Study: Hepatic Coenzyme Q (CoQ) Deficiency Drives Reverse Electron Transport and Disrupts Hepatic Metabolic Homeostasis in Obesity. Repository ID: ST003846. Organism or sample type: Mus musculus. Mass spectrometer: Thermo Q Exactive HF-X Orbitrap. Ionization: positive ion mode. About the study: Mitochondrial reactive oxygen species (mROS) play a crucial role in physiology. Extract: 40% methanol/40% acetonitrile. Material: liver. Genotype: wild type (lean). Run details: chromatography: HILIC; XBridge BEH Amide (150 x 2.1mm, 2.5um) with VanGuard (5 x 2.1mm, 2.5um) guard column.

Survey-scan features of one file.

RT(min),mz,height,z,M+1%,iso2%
13.46,267.063,3.6e4,-,-,-
13.48,191.077,1.6e5,-,-,-
13.48,226.087,4.0e4,-,-,-
13.48,225.053,3.8e4,-,-,-
13.48,291.024,3.2e4,-,-,-
13.48,331.017,2.6e4,-,-,-
13.48,396.989,1.8e4,-,-,-
13.48,307.056,1.8e4,-,-,-
13.50,297.041,3.4e4,-,-,-
13.50,145.014,2.8e4,-,-,-
13.50,179.128,2.6e4,-,-,-
13.50,326.844,1.7e4,-,-,-
13.50,106.958,1.6e4,-,-,-
13.50,75.101,1.5e4,-,-,-
13.53,148.110,3.3e4,-,-,-
13.53,245.081,3.3e4,-,-,-
13.53,337.034,2.0e4,-,-,-
13.55,231.069,4.4e4,-,-,-
13.55,112.076,2.3e4,-,-,-
13.55,116.002,1.5e4,-,-,-
13.58,250.941,1.6e4,-,-,-
13.60,124.087,6.5e4,-,-,-
13.60,72.082,3.4e4,-,-,-
13.60,170.098,2.0e4,-,-,-
13.63,278.106,1.6e4,-,-,-
13.63,126.022,1.5e4,-,-,-
13.65,414.270,1.8e4,-,-,-
13.67,199.132,2.0e4,-,-,-
13.72,179.129,6.0e4,-,-,-
13.72,346.233,1.9e4,-,-,-
13.74,213.153,1.5e4,-,-,-
13.84,214.647,6.0e4,-,-,-
13.84,205.155,2.1e4,-,-,-
13.84,228.196,1.5e4,-,-,-
13.86,357.250,1.3e5,-,-,-
13.86,179.129,1.2e5,-,-,-
13.86,199.169,1.7e4,-,-,-
13.89,260.197,2.5e4,-,-,-
13.93,358.253,2.5e4,-,-,-
13.93,144.951,2.4e4,-,-,-
13.93,145.015,1.7e4,-,-,-
13.96,293.205,9.4e4,-,-,-
13.96,179.630,2.3e4,-,-,-
13.96,242.106,1.5e4,-,-,-
14.00,275.175,1.7e4,-,-,-
14.03,221.090,1.9e4,-,-,-
14.03,275.095,1.6e4,-,-,-
14.03,222.074,1.5e4,-,-,-
14.05,200.201,1.5e4,-,-,-
14.13,123.041,1.6e4,-,-,-
14.17,138.968,1.4e5,-,-,-
14.17,241.156,1.6e4,-,-,-
14.20,202.922,1.4e5,-,-,-
14.20,266.173,1.6e4,-,-,-
14.24,381.298,4.6e4,-,-,-
14.24,251.056,2.0e4,-,-,-
14.30,136.074,6.6e4,-,-,-
14.30,94.066,1.7e4,-,-,-
14.34,162.929,1.0e5,-,-,-
14.39,144.950,2.3e4,-,-,-
14.41,179.035,2.0e4,-,-,-
14.43,369.250,4.0e4,-,-,-
14.48,151.626,2.6e4,-,-,-
14.50,204.940,1.4e5,-,-,-
14.50,185.129,3.6e4,-,-,-
14.53,222.055,1.5e4,-,-,-
14.53,334.865,1.5e4,-,-,-
14.55,294.218,4.3e4,-,-,-
14.64,106.066,1.6e4,-,-,-
14.79,157.134,2.2e4,-,-,-
14.79,426.883,1.5e4,-,-,-
14.84,394.301,1.5e4,-,-,-
14.87,253.239,1.8e4,-,-,-
14.89,178.960,2.1e4,-,-,-
14.91,255.157,2.1e4,-,-,-
14.91,102.034,1.9e4,-,-,-
14.94,220.181,1.5e4,-,-,-
15.03,198.971,2.5e4,-,-,-
15.06,285.179,1.9e4,-,-,-
15.06,211.181,1.5e4,-,-,-
15.06,153.101,1.5e4,-,-,-
15.08,136.950,1.8e4,-,-,-
15.13,308.886,1.6e4,-,-,-
15.15,179.118,3.4e4,-,-,-
15.15,252.940,1.5e4,-,-,-
15.15,274.894,1.5e4,-,-,-
15.18,316.904,1.5e4,-,-,-
15.20,399.347,1.5e4,-,-,-
15.23,317.218,1.7e4,-,-,-
15.25,137.984,3.4e4,-,-,-
15.25,154.134,1.5e4,-,-,-
15.27,90.527,5.4e4,-,-,-
15.27,102.034,1.7e4,-,-,-
15.30,178.123,1.6e5,-,-,-
15.30,344.880,4.1e4,-,-,-
15.30,386.890,3.5e4,-,-,-
15.30,115.123,1.5e4,-,-,-
15.32,256.926,2.4e4,-,-,-
15.32,302.869,2.3e4,-,-,-
15.32,304.937,1.6e4,-,-,-
15.34,220.971,1.4e5,-,-,-
15.34,179.995,4.6e4,-,-,-
15.36,263.911,3.8e4,-,-,-
15.38,138.968,2.0e5,1,19,-
15.38,199.039,1.3e5,-,-,-
15.38,96.958,1.1e5,-,-,-
15.38,320.918,6.6e4,-,-,-
15.38,162.006,4.2e4,-,-,-
15.38,182.024,3.3e4,-,-,-
15.38,420.866,1.9e4,-,-,-
15.38,144.102,1.7e4,-,-,-
15.38,462.876,1.7e4,-,-,-
15.41,296.957,7.0e4,-,-,-
15.41,238.915,5.6e4,-,-,-
15.41,256.965,5.3e4,-,-,-
15.41,257.960,4.4e4,-,-,-
15.41,154.005,4.3e4,-,-,-
15.41,321.952,2.9e4,-,-,-
15.41,404.834,2.7e4,-,-,-
15.41,156.979,2.7e4,-,-,-
15.41,402.921,2.3e4,-,-,-
15.41,181.974,1.8e4,-,-,-
15.41,254.947,1.7e4,-,-,-
15.41,232.965,1.6e4,-,-,-
15.41,444.932,1.6e4,-,-,-
15.41,277.950,1.5e4,-,-,-
15.41,118.123,1.5e4,-,-,-
15.41,196.145,1.5e4,-,-,-
15.43,165.051,2.1e5,1,13,13
15.43,213.970,1.1e5,-,-,-
15.43,171.960,9.9e4,-,-,-
15.43,112.979,9.9e4,-,-,-
15.43,142.035,9.4e4,1,12,-
15.43,255.981,6.5e4,-,-,-
15.43,297.991,6.3e4,-,-,-
15.43,140.999,3.2e4,-,-,-
15.43,380.873,2.3e4,-,-,-
15.43,274.975,2.0e4,-,-,-
15.43,170.926,1.9e4,-,-,-
15.43,240.181,1.9e4,-,-,-
15.43,182.026,1.8e4,-,-,-
15.43,204.901,1.8e4,-,-,-
15.43,87.092,1.6e4,-,-,-
15.43,187.945,1.5e4,-,-,-
15.43,375.098,1.5e4,-,-,-
15.46,130.933,1.7e5,-,-,-
15.46,116.986,1.5e5,-,-,-
15.46,124.025,1.4e5,1,15,14
15.46,140.997,1.2e5,-,-,-
15.46,172.944,1.2e5,-,-,-
15.46,198.989,1.1e5,-,-,-
15.46,185.021,8.4e4,-,-,-
15.46,176.023,7.9e4,-,-,-
15.46,222.005,6.8e4,-,-,-
15.46,214.954,6.4e4,-,-,-
15.46,158.973,6.4e4,-,-,-
15.46,280.926,5.1e4,-,-,-
15.46,102.969,4.6e4,-,-,-
15.46,236.897,4.1e4,-,-,-
15.46,184.046,3.9e4,-,-,-
15.46,279.942,3.7e4,-,-,-
15.46,299.970,3.6e4,-,-,-
15.46,215.949,3.3e4,-,-,-
15.46,146.165,2.5e4,-,-,-
15.46,246.912,2.4e4,-,-,-
15.46,170.129,2.4e4,-,-,-
15.46,281.921,2.2e4,-,-,-
15.46,438.915,2.2e4,-,-,-
15.46,142.998,2.1e4,-,-,-
15.46,138.055,2.0e4,-,-,-
15.46,159.970,1.9e4,-,-,-
15.46,175.985,1.5e4,-,-,-
15.48,262.982,2.0e5,1,7,-
15.48,278.908,6.2e4,-,-,-
15.48,241.050,3.7e4,-,-,-
15.48,212.936,3.5e4,-,-,-
15.48,259.939,3.0e4,-,-,-
15.48,301.950,2.9e4,-,-,-
15.48,303.929,2.5e4,-,-,-
15.48,168.063,2.1e4,-,-,-
15.48,80.989,2.0e4,-,-,-
15.48,106.958,2.0e4,-,-,-
15.48,201.018,1.7e4,-,-,-
15.48,297.952,1.6e4,-,-,-
15.48,278.106,1.5e4,-,-,-
15.48,252.144,1.5e4,-,-,-
15.48,146.081,1.5e4,-,-,-
15.50,152.071,1.3e5,-,-,-
15.50,222.113,9.8e4,1,14,-
15.50,159.016,8.0e4,1,17,-
15.50,338.968,6.4e4,-,-,-
15.50,362.929,4.7e4,-,-,-
15.50,159.008,3.7e4,-,-,-
15.50,204.016,3.5e4,-,-,-
15.50,219.018,3.4e4,-,-,-
15.50,99.971,3.1e4,-,-,-
15.50,378.960,3.0e4,-,-,-
15.50,298.936,2.9e4,-,-,-
15.50,166.086,2.9e4,-,-,-
15.50,396.904,2.3e4,-,-,-
15.50,147.992,1.9e4,-,-,-
15.50,196.918,1.6e4,-,-,-
15.50,395.196,1.5e4,-,-,-
15.52,174.113,4.3e4,-,-,-
15.52,157.029,3.4e4,-,-,-
15.52,420.971,2.8e4,-,-,-
15.52,144.951,2.5e4,-,-,-
15.52,237.979,2.1e4,-,-,-
15.52,189.058,2.0e4,-,-,-
15.52,218.984,2.0e4,-,-,-
15.52,167.107,1.9e4,-,-,-
15.52,190.107,1.8e4,-,-,-
15.52,237.028,1.7e4,-,-,-
15.52,240.916,1.7e4,-,-,-
15.55,184.074,1.3e5,-,-,-
15.55,128.071,4.5e4,-,-,-
15.55,223.097,4.4e4,-,-,-
15.55,177.958,4.0e4,-,-,-
15.55,195.018,3.7e4,-,-,-
15.55,157.122,2.5e4,-,-,-
15.55,255.182,2.3e4,-,-,-
15.55,218.934,2.2e4,-,-,-
15.55,170.081,1.8e4,-,-,-
15.55,266.106,1.8e4,-,-,-
15.55,170.118,1.7e4,-,-,-
15.57,156.962,4.5e4,-,-,-
15.57,194.103,3.4e4,-,-,-
15.57,83.086,2.9e4,-,-,-
15.57,279.012,1.7e4,-,-,-
15.57,154.086,1.7e4,-,-,-
15.57,164.930,1.5e4,-,-,-
15.59,104.071,1.9e5,-,-,-
15.59,223.045,1.0e5,-,-,-
15.59,337.143,4.8e4,-,-,-
15.59,130.050,2.5e4,-,-,-
15.59,163.112,1.9e4,-,-,-
15.59,528.199,1.6e4,-,-,-
15.59,216.036,1.6e4,-,-,-
15.59,572.236,1.5e4,-,-,-
15.59,185.081,1.5e4,-,-,-
15.62,246.181,5.0e4,-,-,-
15.62,501.199,3.1e4,-,-,-
15.62,330.098,2.8e4,-,-,-
15.62,226.108,2.1e4,-,-,-
15.62,182.081,1.9e4,-,-,-
15.62,210.080,1.7e4,-,-,-
15.62,101.060,1.6e4,-,-,-
15.62,115.954,1.6e4,-,-,-
15.62,403.151,1.6e4,-,-,-
15.62,221.139,1.5e4,-,-,-
15.62,265.035,1.5e4,-,-,-
15.65,243.134,3.7e4,-,-,-
15.65,178.059,2.3e4,-,-,-
15.65,147.077,2.3e4,-,-,-
15.65,183.102,1.6e4,-,-,-
15.65,399.145,1.5e4,-,-,-
15.67,430.162,8.0e4,1,18,-
15.67,120.011,4.4e4,-,-,-
15.67,90.056,2.1e4,-,-,-
15.67,239.128,2.1e4,-,-,-
15.67,80.050,1.7e4,-,-,-
15.67,292.127,1.7e4,-,-,-
15.67,224.128,1.5e4,-,-,-
15.69,408.180,2.0e4,-,-,-
15.69,132.102,1.7e4,-,-,-
15.71,220.926,1.7e4,-,-,-
15.73,90.092,7.3e4,-,-,-
15.73,457.161,2.3e4,-,-,-
15.73,226.180,1.5e4,-,-,-
15.78,206.654,1.7e4,-,-,-
15.78,114.114,1.6e4,-,-,-
15.83,132.965,2.4e4,-,-,-
15.83,303.087,1.9e4,-,-,-
15.85,199.009,8.5e4,-,-,-
15.85,206.152,7.6e4,-,-,-
15.85,282.048,3.7e4,-,-,-
15.85,297.022,2.9e4,-,-,-
15.85,191.074,1.9e4,-,-,-
15.85,360.147,1.5e4,-,-,-
15.88,263.038,2.1e5,1,7,-
15.88,346.132,1.6e4,-,-,-
15.88,135.081,1.5e4,-,-,-
15.90,197.989,6.6e4,-,-,-
15.90,264.037,2.3e4,-,-,-
15.90,114.114,1.8e4,-,-,-
15.93,294.923,1.9e4,-,-,-
15.95,101.116,3.7e4,-,-,-
15.95,95.086,2.0e4,-,-,-
15.98,124.087,6.3e4,-,-,-
15.98,283.045,3.0e4,-,-,-
16.00,84.045,1.8e4,-,-,-
16.02,174.973,7.8e4,-,-,-
16.08,130.967,4.9e4,-,-,-
16.08,235.061,2.7e4,-,-,-
16.10,220.991,6.3e4,-,-,-
16.17,161.024,6.5e4,-,-,-
16.17,240.005,5.0e4,-,-,-
16.17,341.015,2.2e4,-,-,-
16.20,259.061,3.3e4,-,-,-
16.20,211.094,2.0e4,-,-,-
16.20,115.089,1.8e4,-,-,-
16.20,114.069,1.8e4,-,-,-
16.22,241.006,2.2e4,-,-,-
16.24,240.998,1.1e5,-,-,-
16.24,359.026,5.8e4,-,-,-
16.24,86.061,2.6e4,-,-,-
16.29,208.991,3.4e4,-,-,-
16.29,183.063,1.9e4,-,-,-
16.32,118.066,2.4e4,-,-,-
16.34,119.086,4.0e4,-,-,-
16.34,317.978,2.3e4,-,-,-
16.34,316.904,2.1e4,-,-,-
16.34,97.065,2.0e4,-,-,-
16.34,200.201,1.5e4,-,-,-
16.37,240.001,1.6e5,-,-,-
16.37,316.979,1.6e5,-,-,-
16.37,352.909,4.3e4,-,-,-
16.37,274.894,2.3e4,-,-,-
16.37,225.110,2.1e4,-,-,-
16.37,344.114,1.7e4,-,-,-
16.37,298.968,1.5e4,-,-,-
16.37,121.029,1.5e4,-,-,-
16.39,229.050,1.4e5,-,-,-
16.39,195.088,4.2e4,-,-,-
16.39,245.079,2.2e4,-,-,-
16.39,329.005,2.2e4,-,-,-
16.41,124.059,2.0e4,-,-,-
16.41,114.114,1.8e4,-,-,-
16.43,237.164,4.9e4,-,-,-
16.43,75.101,1.6e4,-,-,-
16.46,89.080,3.9e4,-,-,-
16.46,226.081,3.2e4,-,-,-
16.46,114.070,1.8e4,-,-,-
16.48,143.014,1.6e4,-,-,-
16.51,274.932,6.7e4,-,-,-
16.51,221.139,1.5e4,-,-,-
16.54,261.076,3.6e4,-,-,-
16.54,282.052,2.2e4,-,-,-
16.54,85.052,1.6e4,-,-,-
16.56,254.975,6.4e4,-,-,-
16.56,210.074,2.3e4,-,-,-
16.56,334.137,2.2e4,-,-,-
16.56,188.092,1.5e4,-,-,-
16.60,243.158,3.0e4,-,-,-
16.60,139.112,1.6e4,-,-,-
16.60,230.054,1.5e4,-,-,-
16.60,225.087,1.5e4,-,-,-
16.63,503.319,1.9e4,-,-,-
16.68,125.016,1.9e4,-,-,-
16.76,263.056,6.9e4,-,-,-
16.78,175.144,7.4e4,-,-,-
16.78,114.069,1.7e4,-,-,-
16.78,241.104,1.6e4,-,-,-
16.86,224.084,1.0e5,-,-,-
16.86,114.114,1.8e4,-,-,-
16.86,259.939,1.5e4,-,-,-
16.91,109.102,2.0e4,-,-,-
16.91,127.076,1.8e4,-,-,-
17.01,131.086,4.7e4,-,-,-
17.16,113.071,1.6e4,-,-,-
17.39,72.082,2.0e4,-,-,-
17.39,114.114,1.8e4,-,-,-
17.54,195.100,1.7e4,-,-,-
17.64,286.968,1.5e4,-,-,-
17.68,114.070,1.7e4,-,-,-
17.68,251.047,1.6e4,-,-,-
17.68,187.004,1.5e4,-,-,-
17.71,206.089,3.5e4,-,-,-
17.71,353.266,1.6e4,-,-,-
17.73,313.143,1.5e5,1,19,-
17.73,91.055,9.4e4,-,-,-
17.73,150.027,7.8e4,-,-,-
17.73,171.138,5.6e4,-,-,-
17.73,149.060,4.9e4,-,-,-
17.73,298.187,4.0e4,-,-,-
17.73,247.227,4.0e4,-,-,-
17.73,420.332,3.7e4,-,-,-
17.73,276.196,3.2e4,-,-,-
17.73,228.196,2.3e4,-,-,-
17.73,233.175,1.7e4,-,-,-
17.75,381.297,1.9e5,1,21,-
17.75,128.107,4.6e4,-,-,-
17.75,199.169,2.9e4,-,-,-
17.75,394.956,1.8e4,-,-,-
17.78,231.066,9.4e4,-,-,-
17.78,163.075,5.7e4,-,-,-
17.78,318.975,1.9e4,-,-,-
17.80,413.266,1.6e5,1,28,-
17.80,393.297,1.4e5,1,24,-
17.80,301.141,1.3e5,1,19,-
17.80,335.125,5.7e4,1,20,-
17.80,338.342,4.0e4,-,-,-
17.80,388.342,2.8e4,-,-,-
17.80,255.157,2.1e4,-,-,-
17.80,287.092,2.0e4,-,-,-
17.80,259.191,1.6e4,-,-,-
17.80,416.373,1.5e4,-,-,-
17.83,151.123,1.7e5,-,-,-
17.83,221.090,2.0e4,-,-,-
17.83,140.107,1.5e4,-,-,-
